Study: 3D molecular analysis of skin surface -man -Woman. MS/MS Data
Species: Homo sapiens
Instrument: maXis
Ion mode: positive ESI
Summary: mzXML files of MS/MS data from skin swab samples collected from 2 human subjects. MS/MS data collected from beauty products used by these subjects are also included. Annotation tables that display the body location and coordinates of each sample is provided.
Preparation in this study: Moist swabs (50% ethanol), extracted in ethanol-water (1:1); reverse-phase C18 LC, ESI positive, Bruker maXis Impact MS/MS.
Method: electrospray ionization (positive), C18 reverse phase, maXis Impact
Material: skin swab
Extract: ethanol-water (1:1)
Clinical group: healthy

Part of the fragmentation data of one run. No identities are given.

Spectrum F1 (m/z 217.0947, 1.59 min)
strong (>30%): 111.0213 159.1053 170.9804 176.9300 177.9531 181.0537 182.8709 183.0890 184.2054 185.0815 186.8398 193.0016 208.8794 215.0530 215.0909 215.1113 215.1324 215.1551

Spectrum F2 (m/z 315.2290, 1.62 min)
strong (>30%): 142.9897 151.1160 161.1727 221.0146 240.9984 267.1025 271.0555 273.0411 313.1702
medium (5-30%): 166.0108

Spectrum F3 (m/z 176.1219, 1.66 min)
strong (>30%): 111.0863 111.1115 114.0908 115.0409 131.9997 140.0026 141.0924 149.0172 158.0038 158.1178 158.9629 165.9980 174.0881
medium (5-30%): 156.9615

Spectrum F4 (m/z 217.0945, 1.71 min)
strong (>30%): 111.9751 112.9944 144.0862 164.0067 173.9593 174.9976 177.0118 193.0042 194.9775
medium (5-30%): 215.1811

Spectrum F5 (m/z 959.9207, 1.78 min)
strong (>30%): 139.0318 354.0810 464.9690 477.1133 603.7938 683.8660 741.7153 790.0558 802.9503 804.2534 816.3356 836.0457 851.8853 855.9907 870.0148 871.9998 874.1812 957.9993

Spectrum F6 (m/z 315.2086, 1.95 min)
strong (>30%): 147.0535 179.1787 191.1426 216.1191 252.3106 253.2091 256.0096 257.2496 313.1768
medium (5-30%): 194.8135

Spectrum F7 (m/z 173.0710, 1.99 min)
strong (>30%): 130.9797 133.0603 137.0959 137.9663 138.9544 146.0395 149.0852 155.1072 158.0050 158.1204 159.0450
medium (5-30%): 166.0262

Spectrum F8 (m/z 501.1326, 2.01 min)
strong (>30%): 137.0632 185.0813 240.9766 323.2277 326.3889 367.0789 372.1671 374.9709 388.9751 401.0731 410.9931 413.2593 432.2343 449.1225 457.1964 468.0677
medium (5-30%): 342.2331 441.3170

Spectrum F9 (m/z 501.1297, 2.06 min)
strong (>30%): 191.0354 227.9250 328.8778 330.9814 341.0083 360.1350 369.1138 372.0366 414.0769 427.8642 441.2923 441.3964 443.1918 443.2923 444.8523 455.0671 458.2437 499.1247

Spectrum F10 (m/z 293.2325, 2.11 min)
strong (>30%): 160.1339
medium (5-30%): 115.0427 123.0458 134.0536 138.9238 139.0399 142.1271 161.1270 203.1044 222.9919 239.2344 265.8484 270.1549 271.7108 273.2192 274.0779 278.1444 291.1668

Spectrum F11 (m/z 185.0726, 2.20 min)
strong (>30%): 97.9687 107.0517 110.0421 111.0463 112.1141 117.0404 125.9906 141.9612 143.9675 145.0288 150.9666 152.0370 153.0547 159.9700 163.0778 182.9837 183.0752 183.1017

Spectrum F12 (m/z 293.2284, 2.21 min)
strong (>30%): 160.1353
medium (5-30%): 109.0071 119.0510 119.0836 121.9869 123.0419 140.1225 142.1342 161.1355 163.0371 181.0481 214.9389 214.9593 233.9576 238.0325 273.1789 273.2184 289.0519
